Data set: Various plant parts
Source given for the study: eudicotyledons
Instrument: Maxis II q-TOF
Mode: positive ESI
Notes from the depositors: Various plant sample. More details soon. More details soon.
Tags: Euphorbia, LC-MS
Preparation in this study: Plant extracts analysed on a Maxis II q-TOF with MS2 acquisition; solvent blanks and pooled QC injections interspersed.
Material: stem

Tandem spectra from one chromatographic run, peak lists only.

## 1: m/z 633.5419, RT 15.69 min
high [> 20 %]:
409.381
mid [5–20 %]:
88.076, 121.100, 123.115, 163.073, 177.161, 189.167, 191.185, 203.177, 205.194, 205.213, 217.193, 229.191, 257.211, 257.234, 259.237, 271.233, 410.386, 571.457, 572.451, 575.471, 590.459, 601.474
low [≤ 5 %]:
83.049, 93.070, 128.082, 135.118, 149.101, 150.134, 162.998, 231.214, 267.170, 324.867, 407.371, 474.915, 530.512

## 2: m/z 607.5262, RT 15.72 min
high [> 20 %]:
191.179, 203.183, 217.192, 409.384, 410.385
mid [5–20 %]:
73.025, 89.062, 91.060, 95.086, 102.091, 105.073, 109.103, 111.116, 117.073, 120.089, 133.100, 139.111, 142.935, 149.129, 163.146, 163.176, 175.148, 177.170, 189.163, 192.182, 205.200, 219.219, 276.144, 283.173, 295.153, 311.167, 323.075, 326.216, 403.111, 411.396, 426.385

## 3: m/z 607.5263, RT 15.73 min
high [> 20 %]:
191.180, 205.194, 409.379, 410.388
mid [5–20 %]:
72.033, 81.068, 88.072, 95.085, 107.084, 109.126, 111.114, 121.099, 141.094, 149.128, 163.152, 167.104, 187.150, 192.184, 203.174, 204.143, 206.194, 215.179, 217.200, 219.212, 229.197, 247.236, 251.141, 350.200, 411.398, 508.543, 575.477, 589.324
low [≤ 5 %]:
109.105, 147.112, 156.168, 347.865

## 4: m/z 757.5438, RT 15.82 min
high [> 20 %]:
107.085, 180.102, 184.076, 237.122, 279.181, 279.209, 280.180, 281.187, 297.261, 313.181, 325.122, 409.381, 596.556
mid [5–20 %]:
86.097, 115.078, 150.095, 169.108, 175.145, 177.164, 183.088, 192.186, 218.214, 221.080, 234.146, 238.132, 251.179, 252.203, 259.212, 267.193, 269.221, 282.206, 295.170, 300.103, 392.057, 433.787, 495.101

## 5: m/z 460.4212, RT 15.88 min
high [> 20 %]:
149.134, 169.122, 205.196, 219.210, 443.386, 444.392
mid [5–20 %]:
83.088, 95.085, 97.104, 109.101, 123.119, 137.132, 151.110, 155.104, 163.149, 165.162, 167.109, 177.162, 178.170, 179.141, 189.161, 191.183, 193.157, 207.176, 217.197, 220.213, 225.185, 231.215, 233.229, 234.227, 245.229, 261.258, 262.265, 287.269, 425.372, 441.400

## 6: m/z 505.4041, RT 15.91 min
high [> 20 %]:
143.088, 301.213, 487.374, 489.413, 490.418
mid [5–20 %]:
189.091, 190.094, 199.115, 227.105, 245.117, 263.127, 302.219, 329.251, 357.244, 375.256, 471.398, 488.377, 491.414
low [≤ 5 %]:
138.137, 144.085, 145.091, 229.114, 246.137, 264.130, 285.259, 293.202, 327.172, 330.254, 358.237, 376.259, 472.420, 473.388, 475.399, 489.313, 489.365, 505.411

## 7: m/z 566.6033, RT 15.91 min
high [> 20 %]:
93.070, 109.105, 121.098, 169.126, 175.161, 177.166, 178.167, 189.164, 204.186, 257.167, 267.172, 281.289, 282.770, 293.159, 299.299, 314.186, 327.346, 397.387, 508.549, 509.541, 529.424, 530.401, 547.435, 548.437, 549.447
mid [5–20 %]:
85.099, 95.091, 161.129, 179.185, 185.128, 188.169, 213.160, 300.309, 307.214, 461.329, 549.079

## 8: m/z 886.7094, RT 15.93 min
high [> 20 %]:
409.367, 706.632, 707.637, 724.642, 725.645, 886.697
mid [5–20 %]:
280.262, 410.370, 688.623, 708.637, 726.646, 850.674
low [≤ 5 %]:
262.253, 263.238, 298.272, 381.371, 423.382, 468.401, 610.538, 626.531, 689.625, 832.665, 851.673, 868.684, 869.695

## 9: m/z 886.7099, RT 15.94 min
high [> 20 %]:
409.366, 706.632, 707.636, 724.642, 725.646
mid [5–20 %]:
280.261, 410.370, 610.537, 688.620, 708.641, 726.651, 850.674, 868.683
low [≤ 5 %]:
298.275, 423.381, 626.533, 689.627, 832.657, 869.685

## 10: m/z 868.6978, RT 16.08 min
high [> 20 %]:
706.633, 707.634
mid [5–20 %]:
688.617, 689.628, 708.635, 868.689
low [≤ 5 %]:
261.222, 706.751

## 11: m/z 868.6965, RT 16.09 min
high [> 20 %]:
706.633, 707.636
mid [5–20 %]:
688.623, 689.626, 708.642, 868.685

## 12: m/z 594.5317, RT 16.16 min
high [> 20 %]:
109.102, 123.117, 149.132, 177.164, 191.181, 203.179, 217.196, 409.381, 410.385
mid [5–20 %]:
81.069, 95.086, 107.085, 119.084, 121.100, 133.101, 135.117, 137.133, 147.118, 151.112, 161.133, 163.148, 169.123, 175.149, 178.169, 179.180, 189.164, 192.184, 205.195, 229.195, 231.209, 259.243, 271.242, 285.258, 327.305
low [≤ 5 %]:
151.149, 257.225

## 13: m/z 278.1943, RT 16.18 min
high [> 20 %]:
149.023, 233.133, 278.190
mid [5–20 %]:
91.054, 105.068, 117.071, 191.085, 218.109
low [≤ 5 %]:
70.024, 84.081, 85.087, 96.863, 106.070, 129.071, 150.032, 154.081, 155.086, 156.090, 162.187, 166.056, 167.033, 168.966, 171.216, 191.111, 193.101, 197.064, 200.061, 207.117, 219.113, 232.136, 232.897, 234.130, 262.106, 263.205

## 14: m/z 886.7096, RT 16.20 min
high [> 20 %]:
706.633, 707.636
mid [5–20 %]:
688.622, 689.623, 708.636, 868.683, 869.689
low [≤ 5 %]:
724.640

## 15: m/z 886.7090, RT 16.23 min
high [> 20 %]:
706.632, 707.634
mid [5–20 %]:
688.624, 689.623, 708.635, 868.684, 869.686
low [≤ 5 %]:
707.706

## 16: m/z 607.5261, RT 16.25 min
high [> 20 %]:
191.178, 205.198, 279.173, 409.382
mid [5–20 %]:
121.101, 123.120, 137.133, 147.119, 149.134, 163.148, 177.163, 203.179, 206.201, 219.208, 223.112, 237.124, 251.178, 280.175, 409.432, 409.440, 410.387, 427.393, 547.408, 548.412
low [≤ 5 %]:
133.102, 152.154, 201.168, 209.084, 236.154, 239.131, 247.241, 259.245, 279.224, 297.186, 313.288, 425.378

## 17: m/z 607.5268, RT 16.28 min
high [> 20 %]:
279.174, 409.380
mid [5–20 %]:
95.085, 135.114, 137.135, 191.177, 203.180, 205.194, 217.195, 223.126, 251.185, 261.160, 280.179, 547.409
low [≤ 5 %]:
109.098, 123.115, 133.102, 147.078, 161.132, 163.148, 175.151, 183.085, 189.167, 195.122, 221.130, 223.108, 229.214, 237.169, 245.224, 252.180, 259.238, 293.147, 410.387, 411.382, 427.392, 549.411

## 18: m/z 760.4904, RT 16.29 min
high [> 20 %]:
239.236, 295.168, 296.172, 355.189
mid [5–20 %]:
240.242, 267.171, 277.158, 313.178, 337.176, 353.249, 356.193
low [≤ 5 %]:
109.099, 249.162, 354.251

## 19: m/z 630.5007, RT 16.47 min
high [> 20 %]:
241.071, 297.132, 315.144, 371.207
mid [5–20 %]:
151.076, 169.048, 195.064, 197.081, 221.044, 223.060, 239.056, 242.074, 295.117, 298.135, 351.179, 369.188, 425.253, 427.267, 481.317
low [≤ 5 %]:
71.084, 113.133, 149.062, 167.072, 169.085, 179.072, 240.058, 243.080, 313.128, 316.144, 370.196, 372.209, 428.269, 482.316, 483.332, 537.377

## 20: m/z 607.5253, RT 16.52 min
high [> 20 %]:
279.174, 280.178
mid [5–20 %]:
191.180, 251.182, 281.188, 409.382, 547.419
low [≤ 5 %]:
109.101, 123.120, 147.083, 149.132, 167.095, 195.116, 205.195, 209.132, 219.210, 223.112, 237.130, 239.141, 253.199, 261.162, 423.395

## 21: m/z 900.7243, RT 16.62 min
high [> 20 %]:
423.381, 720.650, 721.651, 738.659, 739.662
mid [5–20 %]:
280.264, 424.387, 702.633, 722.658, 740.666, 864.684, 882.699
low [≤ 5 %]:
298.273, 409.367, 437.399, 610.539, 626.533, 703.642, 738.750, 865.702, 883.708

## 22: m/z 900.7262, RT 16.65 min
high [> 20 %]:
423.382, 720.649, 721.652, 738.661, 739.661
mid [5–20 %]:
280.265, 424.385, 702.636, 722.655, 740.665, 864.687
low [≤ 5 %]:
262.255, 263.238, 395.391, 409.366, 437.404, 610.540, 624.554, 626.533, 703.642, 780.669, 846.682, 865.693, 882.703, 883.710

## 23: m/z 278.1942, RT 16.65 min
high [> 20 %]:
149.024, 233.132, 278.191
mid [5–20 %]:
91.054, 105.070, 117.068, 191.086
low [≤ 5 %]:
84.086, 85.089, 123.121, 125.127, 126.047, 134.040, 135.119, 141.082, 149.149, 155.085, 155.167, 167.085, 172.133, 189.902, 193.110, 199.042, 205.104, 215.086, 218.112, 219.207, 234.137, 261.148

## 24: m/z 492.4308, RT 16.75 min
high [> 20 %]:
449.373, 450.378, 475.398, 476.399
mid [5–20 %]:
171.013, 451.378, 457.387, 477.396
low [≤ 5 %]:
223.122, 239.111, 295.169, 458.387, 467.384, 490.413

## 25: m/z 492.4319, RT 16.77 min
high [> 20 %]:
449.373, 450.375, 475.398, 476.402
mid [5–20 %]:
451.379, 457.385, 477.400
low [≤ 5 %]:
171.013, 223.119, 239.111, 295.165, 449.423, 458.383, 474.409, 490.409

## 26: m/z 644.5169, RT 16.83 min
high [> 20 %]:
213.077
mid [5–20 %]:
214.079, 229.071, 253.071, 309.133, 325.199, 343.211, 455.336, 456.338
low [≤ 5 %]:
139.075, 167.070, 181.050, 185.081, 195.066, 209.081, 211.060, 231.087, 235.061, 254.073, 310.137, 327.144, 341.197, 383.204

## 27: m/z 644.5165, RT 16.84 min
high [> 20 %]:
213.077, 253.071, 455.335
mid [5–20 %]:
181.050, 214.080, 309.133, 325.202, 327.143, 343.212, 383.205, 456.341
low [≤ 5 %]:
139.076, 167.071, 185.080, 195.067, 207.065, 209.082, 211.061, 229.071, 231.088, 235.060, 254.075, 310.136, 326.203, 384.209, 439.267

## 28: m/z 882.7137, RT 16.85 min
high [> 20 %]:
720.648, 721.651
mid [5–20 %]:
702.638, 703.642, 722.653, 882.703
low [≤ 5 %]:
720.742

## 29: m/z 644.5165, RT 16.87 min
high [> 20 %]:
213.077, 253.071, 455.336
mid [5–20 %]:
181.050, 211.061, 214.081, 254.075, 309.134, 325.201, 327.144, 343.212, 456.338
low [≤ 5 %]:
139.076, 167.070, 185.081, 195.066, 207.066, 209.081, 229.072, 231.087, 235.060, 310.136, 326.206, 328.149, 383.206, 439.269

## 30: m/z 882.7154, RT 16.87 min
high [> 20 %]:
720.650, 721.650
mid [5–20 %]:
702.640, 703.640, 722.654
low [≤ 5 %]:
721.753

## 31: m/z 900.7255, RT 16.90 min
high [> 20 %]:
720.650, 721.652
mid [5–20 %]:
702.638, 703.636, 722.657, 882.706, 883.704

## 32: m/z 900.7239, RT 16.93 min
high [> 20 %]:
720.649, 721.650, 882.703
mid [5–20 %]:
702.640, 703.641, 720.744, 722.653, 883.702
low [≤ 5 %]:
720.765, 884.709

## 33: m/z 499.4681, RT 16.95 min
high [> 20 %]:
109.101, 423.394, 497.378, 497.423
mid [5–20 %]:
91.946, 99.112, 121.078, 126.096, 135.123, 141.090, 153.128, 156.186, 165.158, 177.169, 191.187, 202.105, 209.148, 217.088, 225.220, 241.065, 245.237, 268.107, 285.257, 287.267, 298.195, 369.122, 390.442, 424.406, 459.117, 466.927, 479.502, 480.778, 481.311, 482.452, 483.310, 497.555

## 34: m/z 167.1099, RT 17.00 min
high [> 20 %]:
79.053, 83.050, 93.067, 97.068, 107.050, 111.043, 121.099, 149.096, 167.109
mid [5–20 %]:
91.053, 105.069, 107.087, 113.059, 121.070, 131.086
low [≤ 5 %]:
73.025, 81.072, 85.081, 91.124, 94.078, 95.089, 97.031, 105.112, 108.051, 108.069, 112.046, 120.056, 122.066, 122.104, 124.086, 125.065, 125.096, 129.067, 132.090, 139.108, 150.102

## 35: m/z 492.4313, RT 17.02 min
high [> 20 %]:
475.399, 476.401
mid [5–20 %]:
457.388, 477.400
low [≤ 5 %]:
171.013, 223.118, 239.115, 458.390, 474.415

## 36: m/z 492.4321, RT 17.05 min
high [> 20 %]:
475.398, 476.400
mid [5–20 %]:
457.385, 477.398
low [≤ 5 %]:
171.013, 223.119, 458.394, 474.413, 478.407

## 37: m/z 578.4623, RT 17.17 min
high [> 20 %]:
409.380, 410.383
mid [5–20 %]:
109.101, 137.132, 149.133, 191.179, 203.181, 205.193, 231.210, 259.243, 411.385
low [≤ 5 %]:
81.069, 95.085, 121.100, 123.115, 135.117, 151.149, 161.131, 163.148, 177.165, 179.179, 189.165, 193.196, 217.194, 219.211, 229.198, 232.215, 271.239

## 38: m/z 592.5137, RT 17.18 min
high [> 20 %]:
231.211, 409.381, 410.384
mid [5–20 %]:
95.085, 109.101, 121.101, 123.116, 135.117, 137.132, 177.164, 179.179, 191.180, 229.196, 411.387
low [≤ 5 %]:
81.069, 97.100, 149.133, 163.148, 167.106, 175.147, 187.148, 189.164, 203.180, 205.195, 215.179, 217.194, 230.200, 232.215, 257.227, 259.241, 285.255, 327.302

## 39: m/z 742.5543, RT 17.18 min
high [> 20 %]:
251.091, 269.101, 308.147, 311.112, 381.226
mid [5–20 %]:
252.095, 270.105, 279.175, 309.151, 326.159, 382.228, 423.235, 438.284, 439.284, 441.247, 493.349, 553.370, 554.376
low [≤ 5 %]:
233.081, 253.105, 271.110, 310.152, 312.116, 327.163, 494.350, 551.409, 552.411, 561.426, 665.497

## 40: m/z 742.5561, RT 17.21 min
high [> 20 %]:
251.092, 269.102, 308.149, 309.152, 326.159, 381.225
mid [5–20 %]:
233.082, 253.104, 270.106, 279.178, 290.136, 310.154, 311.112, 327.163, 382.230, 423.239, 438.282, 439.287, 493.348, 550.407, 551.410, 553.371, 554.375, 663.535, 665.499
low [≤ 5 %]:
252.094, 262.147, 299.262, 328.166, 383.235, 409.380, 420.270, 421.274, 440.285, 441.253, 494.345
